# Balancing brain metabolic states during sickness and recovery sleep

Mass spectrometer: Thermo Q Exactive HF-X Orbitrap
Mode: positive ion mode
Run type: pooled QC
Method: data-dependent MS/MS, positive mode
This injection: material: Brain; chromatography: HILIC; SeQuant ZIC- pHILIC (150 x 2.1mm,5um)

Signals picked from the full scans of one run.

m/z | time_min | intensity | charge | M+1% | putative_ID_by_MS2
149.0232 | 13.13 | 1.0e7 | - | - |
114.0912 | 13.23 | 1.0e7 | - | - |
149.0232 | 13.45 | 8.0e6 | - | - |
212.0949 | 13.49 | 5.8e7 | - | - |
147.1127 | 13.49 | 1.1e7 | 1 | 5 |
114.0913 | 13.49 | 1.0e7 | - | - |
193.9977 | 13.58 | 4.5e7 | - | - |
149.0232 | 13.68 | 8.5e6 | - | - |
176.9711 | 13.69 | 1.2e8 | 1 | 0 |
257.9324 | 13.72 | 9.9e6 | - | - |
114.0912 | 13.82 | 1.0e7 | - | - |
337.8985 | 13.84 | 1.0e7 | - | - |
175.1189 | 13.95 | 3.5e7 | 1 | 6 | Arginine, C6H14N4O2 [M+H]+
185.1271 | 13.98 | 2.6e7 | 1 | 1 |
114.0913 | 13.99 | 1.0e7 | - | - | C6H12NO+
176.9710 | 14.04 | 1.1e8 | - | - |
114.0912 | 14.12 | 1.0e7 | - | - | C6H12NO+
176.9711 | 14.31 | 1.1e8 | - | - |
193.9977 | 14.31 | 4.5e7 | - | - |
114.0913 | 14.31 | 1.1e7 | - | - |
176.9711 | 14.38 | 1.0e8 | - | - |
212.0949 | 14.47 | 4.5e7 | - | - |
176.9711 | 14.56 | 1.0e8 | - | - |
114.0913 | 14.60 | 9.4e6 | - | - | C6H12NO+
114.0913 | 14.80 | 9.9e6 | - | - | C6H12NO+
113.1072 | 14.93 | 1.0e7 | - | - | C6H13N2+
114.0913 | 14.99 | 9.7e6 | - | - | C6H12NO+
212.0949 | 15.00 | 5.3e7 | - | - |
113.1072 | 15.15 | 1.4e7 | - | - | C6H13N2+
114.0913 | 15.18 | 9.6e6 | - | - | C6H12NO+
113.1072 | 15.26 | 1.3e7 | - | - | C6H13N2+
114.0912 | 15.26 | 9.5e6 | - | - |
113.1072 | 15.33 | 1.7e7 | - | - | C6H13N2+
113.1072 | 15.36 | 1.7e7 | - | - | C6H13N2+
111.0916 | 15.36 | 8.9e6 | - | - | C6H11N2+
139.1229 | 15.42 | 1.0e7 | - | - |
113.1072 | 15.45 | 1.7e7 | - | - | C6H13N2+
193.9977 | 15.46 | 3.8e7 | - | - |
114.0913 | 15.48 | 1.2e7 | - | - | C6H12NO+
176.9711 | 15.52 | 9.6e7 | - | - |
111.0916 | 15.62 | 9.2e6 | - | - | C6H11N2+
212.0949 | 15.64 | 5.0e7 | - | - |
113.1072 | 15.64 | 1.8e7 | - | - | C6H13N2+
114.0913 | 15.69 | 9.2e6 | - | - |
374.9164 | 15.74 | 8.2e6 | 1 | 3 |
198.9530 | 15.76 | 2.2e7 | 1 | 1 |
128.9533 | 15.79 | 1.1e7 | - | - |
113.1072 | 15.81 | 1.6e7 | - | - | C6H13N2+
114.0912 | 15.82 | 9.2e6 | - | - | C6H12NO+
274.9098 | 15.88 | 9.1e6 | - | - |
128.9533 | 15.91 | 8.8e7 | - | - |
274.9098 | 15.95 | 1.9e7 | - | - |
128.9533 | 15.96 | 1.9e8 | 1 | 1 |
234.9175 | 15.99 | 3.1e7 | 1 | 2 |
274.9099 | 15.99 | 2.2e7 | - | - |
220.9349 | 15.99 | 1.3e7 | - | - |
340.8815 | 15.99 | 1.2e7 | 1 | 3 |
111.0916 | 15.99 | 9.2e6 | - | - | C6H11N2+
242.9168 | 15.99 | 9.0e6 | - | - |
168.9459 | 16.01 | 3.6e7 | 1 | 1 |
128.9534 | 16.03 | 1.9e8 | - | - |
144.9274 | 16.13 | 3.4e7 | 1 | 1 |
78.9556 | 16.15 | 1.1e7 | - | - |
113.1073 | 16.16 | 1.6e7 | - | - | C6H13N2+
94.9295 | 16.16 | 1.1e7 | - | - |
160.9013 | 16.19 | 3.2e7 | 1 | 1 |
113.1072 | 16.19 | 1.7e7 | - | - | C6H13N2+
94.9295 | 16.20 | 5.6e7 | - | - |
94.9295 | 16.25 | 5.0e7 | - | - |
94.9295 | 16.26 | 5.2e7 | - | - |
139.1229 | 16.26 | 1.3e7 | - | - | C8H15N2+
176.8752 | 16.29 | 7.6e7 | 1 | 1 |
96.9276 | 16.29 | 9.7e6 | - | - |
114.0912 | 16.29 | 8.6e6 | - | - |
113.1072 | 16.30 | 1.8e7 | - | - |
111.0916 | 16.30 | 8.9e6 | - | - | C6H11N2+
94.9295 | 16.34 | 5.6e7 | - | - |
113.1072 | 16.53 | 2.1e7 | - | - | C6H13N2+
214.9268 | 16.54 | 1.2e7 | - | - |
113.1071 | 16.57 | 1.9e7 | - | - | C6H13N2+
111.0915 | 16.57 | 9.0e6 | - | - | C6H11N2+
176.9710 | 16.61 | 6.8e7 | - | - |
212.0948 | 16.61 | 4.4e7 | - | - |
111.0916 | 16.67 | 8.7e6 | - | - | C6H11N2+
139.1229 | 16.71 | 1.4e7 | - | - | C8H15N2+
111.0916 | 16.73 | 9.2e6 | - | - | C6H11N2+
198.9530 | 16.74 | 1.0e7 | - | - |
111.0916 | 16.81 | 9.0e6 | - | - | C6H11N2+
113.1072 | 16.83 | 2.2e7 | - | - |
198.9530 | 16.83 | 1.0e7 | - | - |
111.0916 | 16.86 | 9.0e6 | - | - | C6H11N2+
139.1229 | 16.91 | 1.7e7 | - | - | C8H15N2+
113.1072 | 17.04 | 2.2e7 | - | - | C6H13N2+
113.1072 | 17.08 | 1.9e7 | - | - | C6H13N2+
176.9711 | 17.18 | 8.1e7 | - | - |
111.0916 | 17.18 | 1.1e7 | - | - |
114.0912 | 17.18 | 1.0e7 | - | - | C6H12NO+
193.9977 | 17.20 | 3.2e7 | - | - |
139.1230 | 17.21 | 1.5e7 | - | - |
212.0949 | 17.28 | 5.3e7 | - | - |
113.1072 | 17.28 | 2.3e7 | - | - | C6H13N2+
212.0949 | 17.51 | 5.2e7 | - | - |
111.0915 | 17.51 | 1.0e7 | - | - | C6H11N2+
176.9711 | 17.59 | 8.0e7 | 1 | 1 |
193.9977 | 17.61 | 3.3e7 | - | - |
139.1229 | 17.66 | 1.5e7 | - | - | C8H15N2+
352.9346 | 17.78 | 3.6e7 | - | - |
113.1073 | 17.80 | 2.3e7 | - | - | C6H13N2+
113.1072 | 17.89 | 2.3e7 | - | - | C6H13N2+
152.1280 | 17.92 | 8.0e6 | - | - | C6H18NO3+
176.9711 | 18.10 | 8.1e7 | - | - |
139.1229 | 18.16 | 1.7e7 | - | - |
114.0913 | 18.16 | 9.0e6 | - | - | C6H12NO+
114.0912 | 18.34 | 1.0e7 | - | - | C6H12NO+
113.1072 | 18.36 | 2.5e7 | - | - | C6H13N2+
111.0916 | 18.39 | 1.0e7 | - | - | C6H11N2+
113.1072 | 18.47 | 2.5e7 | - | - | C6H13N2+
212.0949 | 18.50 | 5.7e7 | 1 | 7 |
139.1229 | 18.50 | 1.7e7 | - | - | C8H15N2+
111.0916 | 18.50 | 9.7e6 | - | - | C6H11N2+
114.0913 | 18.51 | 9.9e6 | - | - | C6H12NO+
114.0913 | 18.88 | 9.7e6 | - | - | C6H12NO+
176.9711 | 18.92 | 7.5e7 | - | - |
212.0949 | 18.93 | 5.4e7 | - | - |
114.0913 | 18.95 | 1.0e7 | - | - | C6H12NO+
113.1072 | 18.98 | 2.3e7 | - | - | C6H13N2+
111.0916 | 18.98 | 9.7e6 | - | - | C6H11N2+
114.0912 | 19.13 | 9.2e6 | - | - | C6H12NO+
139.1229 | 19.16 | 1.9e7 | 1 | 9 | C8H15N2+
113.1072 | 19.17 | 2.8e7 | 1 | 7 | C6H13N2+
111.0916 | 19.17 | 1.2e7 | - | - | C6H11N2+
111.0916 | 19.28 | 1.2e7 | 1 | 6 | C6H11N2+
149.0233 | 19.28 | 8.9e6 | - | - |
113.1073 | 19.43 | 1.8e7 | - | - |
111.0915 | 19.45 | 9.6e6 | - | - | C6H11N2+
113.1072 | 19.51 | 1.5e7 | - | - |
114.0913 | 19.51 | 1.0e7 | - | - | C6H12NO+
114.0912 | 19.61 | 1.1e7 | - | - | C6H12NO+
111.0916 | 19.71 | 1.1e7 | - | - | C6H11N2+
114.0912 | 19.85 | 9.4e6 | - | - | C6H12NO+
111.0916 | 19.86 | 9.3e6 | - | - | C6H11N2+
111.0916 | 19.91 | 9.1e6 | - | - | C6H11N2+
114.0913 | 19.98 | 9.4e6 | - | - | C6H12NO+
114.0913 | 20.34 | 1.1e7 | - | - |
114.0913 | 20.56 | 9.3e6 | - | - | C6H12NO+
128.1069 | 20.65 | 8.6e6 | - | - | C7H14NO+
114.0912 | 20.68 | 9.6e6 | - | - |
128.1069 | 20.85 | 9.3e6 | - | - | C7H14NO+
114.0913 | 20.90 | 1.0e7 | - | - |
128.1069 | 20.90 | 9.6e6 | - | - | C7H14NO+
124.0869 | 20.91 | 8.8e6 | - | - |
114.0913 | 21.26 | 1.1e7 | - | - |
114.0913 | 21.30 | 1.0e7 | - | - |
124.0870 | 21.30 | 9.2e6 | - | - |
212.0950 | 21.39 | 9.3e6 | - | - |
128.1070 | 21.39 | 9.2e6 | - | - | C7H14NO+
124.0870 | 21.49 | 9.7e6 | - | - |
114.0913 | 21.52 | 1.0e7 | - | - |
128.1070 | 21.54 | 9.6e6 | - | - | C7H14NO+
114.0914 | 21.57 | 1.0e7 | - | - |
128.1070 | 21.57 | 9.0e6 | - | - | C7H14NO+
114.0914 | 21.77 | 1.0e7 | - | - | C6H12NO+
124.0870 | 21.89 | 8.2e6 | - | - |
114.0913 | 22.00 | 1.1e7 | - | - | C6H12NO+
124.0869 | 22.01 | 9.3e6 | - | - |
114.0913 | 22.17 | 1.0e7 | - | - | C6H12NO+
114.0913 | 22.22 | 1.0e7 | - | - | C6H12NO+
128.1069 | 22.22 | 9.0e6 | - | - | C7H14NO+
124.0870 | 22.22 | 8.2e6 | - | - |
149.0233 | 22.40 | 8.2e6 | - | - |
114.0913 | 22.56 | 1.1e7 | - | - | C6H12NO+
128.1069 | 22.63 | 8.9e6 | - | - | C7H14NO+
124.0869 | 22.65 | 9.6e6 | - | - |
114.0662 | 22.65 | 8.0e6 | - | - |
128.1069 | 22.99 | 8.7e6 | - | - | C7H14NO+
114.0912 | 23.00 | 1.1e7 | - | - |
114.0912 | 23.18 | 1.1e7 | - | - |
114.0913 | 23.19 | 1.0e7 | - | - | C6H12NO+
114.0662 | 23.28 | 8.4e6 | - | - |
124.0870 | 23.33 | 8.4e6 | - | - |
114.0913 | 23.36 | 1.0e7 | - | - |
114.0913 | 23.44 | 9.9e6 | - | - |
124.0869 | 23.52 | 9.4e6 | - | - |
128.1070 | 23.52 | 8.4e6 | - | - | C7H14NO+
128.1069 | 23.62 | 9.3e6 | - | - | C7H14NO+
114.0913 | 23.70 | 1.0e7 | - | - |
124.0869 | 23.70 | 9.5e6 | - | - |
128.1069 | 23.71 | 9.0e6 | - | - | C7H14NO+
114.0913 | 24.11 | 9.1e6 | - | - |
124.0869 | 24.20 | 8.7e6 | - | - |
114.0912 | 24.21 | 1.0e7 | - | - | C6H12NO+
212.0949 | 24.37 | 2.1e7 | - | - |
128.1068 | 24.39 | 8.9e6 | - | - | C7H14NO+
124.0868 | 24.62 | 9.1e6 | - | - |
114.0912 | 24.65 | 9.2e6 | - | - |
114.0912 | 24.70 | 1.0e7 | - | - |
128.1068 | 24.71 | 9.1e6 | - | - | C7H14NO+
128.1069 | 24.74 | 9.0e6 | - | - | C7H14NO+
212.0949 | 24.92 | 2.5e7 | - | - |
114.0912 | 24.92 | 9.5e6 | - | - | C6H12NO+
128.1069 | 24.93 | 9.7e6 | - | - | C7H14NO+
124.0869 | 24.99 | 9.2e6 | - | - |
128.1069 | 25.16 | 9.5e6 | - | - | C7H14NO+
114.0912 | 25.16 | 9.3e6 | - | - | C6H12NO+
114.0912 | 25.32 | 8.9e6 | - | - | C6H12NO+
114.0912 | 25.42 | 9.6e6 | - | - | C6H12NO+
128.1068 | 25.45 | 9.9e6 | - | - | C7H14NO+
114.0912 | 25.45 | 9.7e6 | - | - | C6H12NO+
124.0869 | 25.64 | 8.6e6 | - | - |
128.1069 | 25.67 | 8.1e6 | - | - | C7H14NO+
128.1069 | 25.83 | 9.9e6 | - | - | C7H14NO+
114.0912 | 25.83 | 9.6e6 | - | - | C6H12NO+
